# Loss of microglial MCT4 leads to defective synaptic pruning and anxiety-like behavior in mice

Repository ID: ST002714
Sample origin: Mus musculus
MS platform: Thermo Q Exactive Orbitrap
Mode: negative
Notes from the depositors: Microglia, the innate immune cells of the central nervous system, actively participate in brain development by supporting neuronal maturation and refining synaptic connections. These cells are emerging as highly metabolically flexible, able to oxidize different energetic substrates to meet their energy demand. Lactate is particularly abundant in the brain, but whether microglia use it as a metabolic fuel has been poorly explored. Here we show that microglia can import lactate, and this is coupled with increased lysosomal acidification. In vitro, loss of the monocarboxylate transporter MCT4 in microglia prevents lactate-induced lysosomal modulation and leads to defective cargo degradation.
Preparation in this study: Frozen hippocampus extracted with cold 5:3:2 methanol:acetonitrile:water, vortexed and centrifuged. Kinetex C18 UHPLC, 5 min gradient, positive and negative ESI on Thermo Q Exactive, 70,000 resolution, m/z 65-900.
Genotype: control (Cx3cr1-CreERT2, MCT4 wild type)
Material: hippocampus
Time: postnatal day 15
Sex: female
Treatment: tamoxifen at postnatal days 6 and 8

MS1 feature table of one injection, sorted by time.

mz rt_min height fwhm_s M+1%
254.087 0.64 4.9e4 1 -
93.971 0.64 4.9e4 2 -
243.038 0.64 4.6e4 2 -
80.963 0.64 4.5e4 2 -
121.990 0.64 4.0e4 3 -
191.994 0.64 4.0e4 2 -
339.063 0.64 3.3e4 1 -
177.039 0.64 3.1e4 2 -
207.105 0.64 3.1e4 6 -
101.070 0.64 2.6e4 2 -
91.002 0.64 1.8e4 5 -
359.119 0.64 1.6e4 3 -
84.044 0.64 1.4e4 3 -
381.109 0.65 8.5e4 2 -
302.100 0.65 6.8e4 1 -
72.007 0.65 6.7e4 4 -
316.116 0.65 6.5e4 2 -
150.021 0.65 6.3e4 1 -
268.103 0.65 5.6e4 1 -
292.058 0.65 5.2e4 2 -
299.102 0.65 4.9e4 1 -
125.997 0.65 4.6e4 2 -
87.018 0.65 3.0e4 5 -
280.103 0.65 2.3e4 3 -
285.112 0.65 9.6e4 1 -
146.081 0.65 8.7e4 1 -
220.118 0.65 6.0e4 2 -
206.102 0.65 4.5e4 2 -
205.921 0.65 1.9e4 5 -
478.068 0.66 2.6e4 2 -
120.011 0.66 2.1e4 1 -
166.028 0.66 9.1e4 2 -
767.244 0.66 8.6e4 1 -
151.060 0.66 8.2e4 2 -
407.200 0.66 7.8e4 1 -
466.122 0.66 6.6e4 2 -
89.036 0.66 6.1e4 2 -
291.167 0.66 5.6e4 1 -
113.023 0.66 4.8e4 4 -
892.257 0.66 4.5e4 1 -
201.112 0.66 4.1e4 1 -
387.164 0.66 2.2e4 1 -
195.050 0.66 2.1e4 3 -
527.087 0.66 1.8e4 2 -
137.034 0.67 1.0e5 2 -
228.038 0.67 9.9e4 2 -
209.029 0.67 8.7e4 5 -
484.122 0.67 8.1e4 2 -
198.048 0.67 8.0e4 2 -
149.044 0.67 6.6e4 2 -
472.177 0.67 3.6e4 1 -
97.026 0.67 3.3e4 1 -
212.064 0.67 3.3e4 2 -
131.034 0.67 2.9e4 3 -
402.150 0.67 2.9e4 1 -
171.076 0.67 2.6e4 1 -
159.893 0.67 2.2e4 6 -
253.092 0.67 2.2e4 2 -
165.033 0.67 2.1e4 1 -
341.108 0.67 2.1e4 2 -
621.246 0.67 2.0e4 1 -
116.034 0.67 2.0e4 4 -
740.205 0.67 2.0e4 1 -
98.972 0.67 1.4e4 5 -
223.081 0.68 8.3e4 2 -
209.066 0.68 5.3e4 3 -
298.113 0.68 4.0e4 4 -
609.136 0.68 3.6e4 2 -
527.164 0.68 2.9e4 1 -
166.038 0.68 2.9e4 2 -
313.128 0.68 2.6e4 3 -
155.058 0.68 2.0e4 3 -
533.141 0.68 1.6e4 1 -
158.892 0.68 1.3e4 5 -
165.039 0.68 6.9e4 3 -
222.097 0.68 4.5e4 2 -
254.033 0.68 2.6e4 3 -
161.893 0.68 1.4e4 5 -
158.081 0.69 2.0e4 2 -
94.028 0.69 8.5e3 3 -
144.001 0.69 1.0e5 1 17
73.028 0.69 9.9e4 2 -
124.986 0.69 9.6e4 2 -
337.088 0.69 8.8e4 2 -
417.078 0.69 8.6e4 1 -
288.083 0.69 8.5e4 1 -
374.131 0.69 8.5e4 1 -
314.028 0.69 8.4e4 2 11
332.038 0.69 8.3e4 2 -
459.100 0.69 8.2e4 1 -
268.070 0.69 7.8e4 1 -
251.040 0.69 7.2e4 2 -
128.070 0.69 6.9e4 1 -
254.015 0.69 6.4e4 3 -
223.045 0.69 6.3e4 2 -
298.023 0.69 5.4e4 2 -
319.077 0.69 5.4e4 2 -
341.038 0.69 5.3e4 2 -
334.044 0.69 4.8e4 2 -
163.024 0.69 4.7e4 1 -
311.136 0.69 4.5e4 1 -
272.934 0.69 4.3e4 2 -
279.038 0.69 4.3e4 2 -
157.086 0.69 4.2e4 3 -
68.997 0.69 4.2e4 2 -
187.108 0.69 4.1e4 3 -
152.028 0.69 4.0e4 2 -
338.073 0.69 3.7e4 2 -
373.147 0.69 3.5e4 1 -
320.005 0.69 3.3e4 3 -
245.077 0.69 3.2e4 1 -
210.982 0.69 3.2e4 3 -
160.891 0.69 3.0e4 6 -
414.069 0.69 2.9e4 2 -
401.057 0.69 2.8e4 2 -
281.051 0.69 2.7e4 1 -
168.076 0.69 2.7e4 2 -
336.104 0.69 2.6e4 2 -
273.072 0.69 2.5e4 1 -
163.039 0.69 2.4e4 3 -
153.030 0.69 2.3e4 3 -
348.060 0.69 2.3e4 2 -
142.013 0.69 2.2e4 2 -
282.027 0.69 2.2e4 2 -
496.119 0.69 2.2e4 2 -
391.032 0.69 2.2e4 1 -
405.048 0.69 2.0e4 2 -
539.066 0.69 1.9e4 2 -
200.055 0.69 1.8e4 2 -
384.081 0.69 1.7e4 2 -
177.967 0.69 1.6e4 6 -
138.979 0.69 1.6e4 4 -
160.060 0.69 1.4e4 6 -
168.989 0.69 1.3e4 3 -
423.058 0.69 1.2e4 2 -
134.046 0.70 1.0e5 3 -
241.011 0.70 9.2e4 3 -
208.985 0.70 8.7e4 3 -
177.039 0.70 5.2e4 3 -
171.101 0.70 4.0e4 2 -
326.060 0.70 3.6e4 2 -
303.050 0.70 3.5e4 2 -
130.943 0.70 3.2e4 4 -
408.092 0.70 3.2e4 2 -
420.125 0.70 2.9e4 2 -
150.038 0.70 2.4e4 2 -
236.004 0.70 2.3e4 4 -
308.955 0.70 1.9e4 3 -
154.974 0.70 1.6e4 4 -
293.042 0.70 9.9e3 3 -
260.025 0.70 9.3e3 3 -
299.098 0.71 1.3e4 3 -
243.966 0.72 4.5e4 5 -
237.988 0.72 3.2e4 3 -
194.945 0.72 3.2e4 3 -
196.894 0.72 2.8e4 3 -
176.935 0.72 2.2e4 3 -
287.008 0.72 1.7e4 3 -
201.024 0.72 1.4e4 5 -
181.965 0.72 1.4e4 3 -
320.062 0.72 1.2e4 3 -
154.946 0.72 9.9e3 2 -
136.890 0.72 7.9e4 3 -
202.986 0.72 6.0e4 4 -
161.099 0.72 5.9e4 6 -
132.980 0.72 3.1e4 3 -
76.968 0.72 3.0e4 4 -
174.991 0.72 3.0e4 3 -
172.957 0.72 2.9e4 4 -
146.960 0.72 2.5e4 3 -
174.946 0.72 2.4e4 3 -
135.893 0.72 2.4e4 3 -
289.055 0.72 2.2e4 3 -
194.905 0.72 2.1e4 3 -
118.965 0.72 2.0e4 2 -
174.955 0.72 1.5e4 3 -
187.009 0.72 1.5e4 4 -
221.957 0.72 1.2e4 4 -
185.154 0.72 9.2e3 4 -
242.985 0.72 7.7e3 2 -
290.945 0.73 9.1e4 4 -
157.011 0.73 7.7e4 5 -
167.043 0.73 6.3e4 3 -
176.043 0.73 4.3e4 3 -
163.999 0.73 4.2e4 3 -
188.971 0.73 4.1e4 4 -
108.995 0.73 3.9e4 3 -
160.976 0.73 3.6e4 3 -
90.970 0.73 3.3e4 2 -
118.950 0.73 3.0e4 2 -
95.979 0.73 2.8e4 4 -
136.961 0.73 2.2e4 2 -
255.012 0.73 2.1e4 3 -
369.021 0.73 2.0e4 3 -
202.047 0.73 2.0e4 3 -
154.011 0.73 2.0e4 2 -
216.928 0.73 1.8e4 2 -
151.000 0.73 1.4e4 4 -
256.991 0.73 1.4e4 2 -
259.970 0.73 1.3e4 2 -
